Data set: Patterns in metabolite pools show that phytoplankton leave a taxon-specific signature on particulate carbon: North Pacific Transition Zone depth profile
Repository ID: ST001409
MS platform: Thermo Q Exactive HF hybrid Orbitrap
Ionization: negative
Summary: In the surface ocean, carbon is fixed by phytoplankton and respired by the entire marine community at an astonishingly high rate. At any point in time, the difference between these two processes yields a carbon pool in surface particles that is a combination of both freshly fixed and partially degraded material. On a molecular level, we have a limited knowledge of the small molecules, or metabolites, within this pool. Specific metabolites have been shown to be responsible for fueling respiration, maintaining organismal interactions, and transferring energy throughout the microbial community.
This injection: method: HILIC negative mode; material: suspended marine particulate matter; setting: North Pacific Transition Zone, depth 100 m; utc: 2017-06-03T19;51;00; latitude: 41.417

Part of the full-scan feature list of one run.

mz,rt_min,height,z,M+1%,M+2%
117.018,13.26,6.7e5,-,-,-
60.983,13.28,8.7e5,-,-,-
61.017,13.34,7.4e5,-,-,-
171.016,13.45,9.2e5,-,-,-
60.983,13.48,1.0e6,-,-,-
123.901,13.54,1.8e6,-,-,-
107.035,13.58,1.0e6,-,-,-
60.967,13.62,9.6e5,-,-,-
60.870,13.63,5.8e5,-,-,-
106.040,13.72,2.0e6,-,-,-
60.008,13.72,1.8e6,-,-,-
107.035,13.72,7.1e5,-,-,-
109.040,13.74,5.6e5,-,-,-
60.983,13.79,1.0e6,-,-,-
60.870,13.79,7.2e5,-,-,-
346.873,13.83,7.9e5,-,-,-
60.967,13.89,8.6e5,-,-,-
165.019,13.91,9.3e5,-,-,-
106.040,13.96,1.9e6,-,-,-
133.013,13.96,1.2e6,-,-,-
107.035,13.96,6.0e5,-,-,-
61.017,14.08,8.5e5,-,-,-
166.054,14.16,2.0e6,-,-,-
348.870,14.16,5.6e5,-,-,-
106.040,14.22,1.7e6,-,-,-
103.998,14.22,1.4e6,-,-,-
107.035,14.22,5.6e5,-,-,-
83.024,14.22,5.3e5,-,-,-
114.935,14.25,9.9e5,-,-,-
60.870,14.25,6.5e5,-,-,-
60.983,14.26,1.1e6,-,-,-
123.901,14.28,1.7e6,-,-,-
60.967,14.36,1.1e6,-,-,-
61.017,14.37,1.1e6,-,-,-
60.870,14.39,6.0e5,-,-,-
90.970,14.43,9.3e5,-,-,-
62.996,14.46,6.8e6,-,-,-
96.959,14.46,6.7e5,-,-,-
106.040,14.48,2.8e6,-,-,-
107.035,14.48,8.5e5,-,-,-
109.040,14.48,7.9e5,-,-,-
132.056,14.48,6.7e5,-,-,-
149.008,14.50,1.5e6,-,-,-
118.941,14.50,5.3e5,-,-,-
60.008,14.54,2.5e6,-,-,-
61.001,14.54,1.2e6,-,-,-
171.991,14.54,1.1e6,-,-,-
60.870,14.56,6.4e5,-,-,-
96.714,14.57,2.0e6,-,-,-
95.951,14.57,6.8e5,-,-,-
61.002,14.57,5.6e5,-,-,-
314.878,14.57,4.9e5,-,-,-
196.923,14.59,2.9e7,-,-,-
95.983,14.59,7.7e5,-,-,-
227.561,14.59,7.2e5,-,-,-
96.959,14.60,1.8e9,1,0,5
194.927,14.60,3.1e8,-,-,-
79.956,14.60,7.4e6,-,-,-
196.931,14.60,4.7e6,-,-,-
140.977,14.60,8.7e5,-,-,-
81.952,14.60,6.6e5,-,-,-
198.927,14.60,5.4e5,-,-,-
330.843,14.62,1.1e6,-,-,-
111.946,14.62,9.2e5,-,-,-
198.919,14.62,8.1e5,-,-,-
96.977,14.63,2.5e6,-,-,-
96.870,14.63,5.7e5,-,-,-
97.958,14.65,1.5e7,-,-,-
292.896,14.65,8.5e6,-,-,-
195.927,14.65,4.8e6,-,-,-
97.205,14.65,2.1e6,-,-,-
96.714,14.65,1.9e6,-,-,-
620.852,14.65,1.1e6,-,-,-
407.890,14.65,1.0e6,-,-,-
195.932,14.65,8.9e5,-,-,-
752.873,14.65,6.3e5,-,-,-
97.029,14.65,6.3e5,-,-,-
60.870,14.65,6.1e5,-,-,-
116.934,14.65,5.7e5,-,-,-
735.846,14.65,5.5e5,-,-,-
106.040,14.66,3.4e6,-,-,-
505.857,14.66,1.7e6,-,-,-
390.863,14.66,1.5e6,-,-,-
294.891,14.66,1.2e6,-,-,-
96.889,14.66,6.5e5,-,-,-
507.853,14.66,5.3e5,-,-,-
176.916,14.68,3.7e6,-,-,-
84.008,14.68,1.0e6,-,-,-
96.909,14.71,2.0e6,-,-,-
97.009,14.71,1.5e6,-,-,-
60.967,14.71,1.0e6,-,-,-
100.959,14.74,7.8e5,-,-,-
314.878,14.75,6.1e5,-,-,-
106.040,14.82,4.6e6,-,-,-
97.958,14.86,1.1e7,-,-,-
60.870,14.86,6.9e5,-,-,-
60.983,14.89,1.1e6,-,-,-
61.017,14.89,8.4e5,-,-,-
61.996,14.91,9.6e5,-,-,-
107.035,14.96,8.4e5,-,-,-
60.870,15.03,7.0e5,-,-,-
125.899,15.05,7.8e5,-,-,-
216.909,15.07,1.8e6,-,-,-
60.870,15.08,6.5e5,-,-,-
337.907,15.13,8.2e5,-,-,-
96.714,15.13,8.0e5,-,-,-
96.942,15.14,8.4e5,-,-,-
61.115,15.14,8.2e5,-,-,-
60.870,15.14,7.5e5,-,-,-
60.967,15.19,9.5e5,-,-,-
123.901,15.22,1.8e6,-,-,-
60.983,15.22,1.1e6,-,-,-
96.714,15.24,5.7e5,-,-,-
106.040,15.30,3.3e6,-,-,-
107.035,15.30,1.2e6,-,-,-
83.024,15.30,9.3e5,-,-,-
109.040,15.30,9.3e5,-,-,-
118.941,15.32,5.2e5,-,-,-
60.870,15.33,6.3e5,-,-,-
118.941,15.40,6.3e5,-,-,-
60.870,15.49,6.6e5,-,-,-
348.870,15.49,4.9e5,-,-,-
61.001,15.51,1.1e6,-,-,-
88.987,15.54,2.3e6,-,-,-
107.035,15.55,1.1e6,-,-,-
88.987,15.58,2.3e6,-,-,-
60.983,15.62,8.7e5,-,-,-
106.040,15.70,2.6e6,-,-,-
107.035,15.70,9.1e5,-,-,-
98.955,15.77,4.3e6,-,-,-
98.955,15.84,4.3e6,-,-,-
60.983,15.85,1.2e6,-,-,-
125.899,15.87,6.0e5,-,-,-
106.040,15.99,3.6e6,1,6,-
107.035,15.99,1.3e6,-,-,-
109.040,15.99,9.5e5,-,-,-
83.024,16.01,8.2e5,-,-,-
98.955,16.07,3.4e6,-,-,-
106.040,16.10,3.8e6,1,5,-
107.035,16.10,1.3e6,-,-,-
132.056,16.10,8.9e5,-,-,-
114.935,16.13,8.9e5,-,-,-
60.967,16.20,1.1e6,-,-,-
61.017,16.20,9.1e5,-,-,-
60.870,16.23,7.1e5,-,-,-
123.901,16.24,1.2e6,-,-,-
114.935,16.24,9.0e5,-,-,-
106.040,16.31,2.9e6,-,-,-
83.024,16.31,1.2e6,-,-,-
107.035,16.31,9.0e5,-,-,-
60.983,16.34,1.1e6,-,-,-
61.002,16.34,7.3e5,-,-,-
123.901,16.35,1.3e6,-,-,-
114.935,16.35,8.8e5,-,-,-
106.040,16.41,2.7e6,-,-,-
107.035,16.41,1.1e6,-,-,-
132.056,16.41,6.5e5,-,-,-
60.870,16.45,7.3e5,-,-,-
60.983,16.46,1.1e6,-,-,-
114.935,16.54,8.8e5,-,-,-
106.040,16.63,3.2e6,-,-,-
83.024,16.63,1.1e6,-,-,-
61.002,16.65,6.6e5,-,-,-
118.941,16.70,5.2e5,-,-,-
116.928,16.73,1.2e6,-,-,-
134.894,16.76,4.9e5,-,-,-
336.860,16.78,5.5e5,-,-,-
61.017,16.81,8.9e5,-,-,-
60.008,16.84,2.2e6,1,11,-
106.040,16.87,3.9e6,-,-,-
107.035,16.87,1.6e6,-,-,-
109.040,16.87,1.3e6,-,-,-
132.056,16.87,8.6e5,-,-,-
145.051,16.87,5.9e5,-,-,-
60.967,16.88,1.2e6,-,-,-
106.040,16.96,2.7e6,-,-,-
107.035,16.96,1.1e6,-,-,-
60.870,16.98,6.7e5,-,-,-
106.040,17.01,3.4e6,-,-,-
60.983,17.07,1.0e6,-,-,-
116.934,17.13,4.9e5,-,-,-
60.983,17.18,1.0e6,-,-,-
125.899,17.28,6.3e5,-,-,-
60.983,17.35,9.5e5,-,-,-
123.901,17.38,1.5e6,-,-,-
135.944,17.40,4.8e5,-,-,-
98.966,17.45,5.4e6,-,-,-
107.035,17.59,7.0e5,-,-,-
61.017,17.60,9.2e5,-,-,-
114.935,17.62,9.8e5,-,-,-
60.870,17.63,6.8e5,-,-,-
60.983,17.67,1.1e6,-,-,-
60.967,17.71,1.2e6,-,-,-
209.009,17.74,9.1e5,-,-,-
61.017,17.74,6.6e5,-,-,-
134.894,17.78,9.7e5,-,-,-
196.885,17.78,6.6e5,-,-,-
116.928,17.79,2.8e6,-,-,-
60.983,17.81,9.9e5,-,-,-
114.935,17.81,8.2e5,-,-,-
